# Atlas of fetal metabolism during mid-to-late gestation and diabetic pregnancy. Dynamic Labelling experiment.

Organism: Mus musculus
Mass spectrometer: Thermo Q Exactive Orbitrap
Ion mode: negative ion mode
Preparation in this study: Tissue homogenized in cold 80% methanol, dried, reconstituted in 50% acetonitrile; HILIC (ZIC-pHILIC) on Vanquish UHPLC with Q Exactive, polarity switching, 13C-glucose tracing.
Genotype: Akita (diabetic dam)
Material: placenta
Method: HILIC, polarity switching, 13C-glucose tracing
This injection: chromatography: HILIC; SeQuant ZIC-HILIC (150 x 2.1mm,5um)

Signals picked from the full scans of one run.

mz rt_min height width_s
198.991 5.00 7.6e4 53
119.033 5.00 6.2e4 22
108.028 5.00 5.2e4 15
159.005 5.00 2.7e4 15
177.039 5.00 2.1e4 12
376.117 5.00 1.8e4 13
208.985 5.06 4.9e4 16
256.058 5.06 4.0e4 16
312.790 5.06 2.2e4 13
122.023 5.06 1.5e4 26
108.044 5.06 1.3e4 16
154.049 5.11 1.9e5 19
136.039 5.11 1.5e5 22
110.060 5.11 1.0e5 19
192.005 5.11 4.3e4 19
134.924 5.11 3.8e4 16
247.972 5.11 3.2e4 13
254.033 5.11 2.9e4 13
326.850 5.11 2.5e4 29
244.905 5.11 2.3e4 33
132.866 5.11 1.6e4 19
292.166 5.16 8.7e4 19
241.093 5.16 4.7e4 26
132.922 5.16 2.7e4 43
482.734 5.16 2.7e4 30
93.016 5.16 2.6e4 149
329.918 5.16 2.6e4 16
126.055 5.16 2.0e4 68
382.817 5.16 1.9e4 26
224.082 5.16 1.3e4 19
260.879 5.22 1.7e5 42
242.077 5.22 1.5e5 17
163.060 5.22 1.4e5 23
169.001 5.22 7.4e4 20
222.097 5.22 6.7e4 26
131.045 5.22 4.7e4 40
344.822 5.22 3.4e4 36
536.702 5.22 3.0e4 26
228.087 5.22 2.3e4 23
218.983 5.22 2.1e4 17
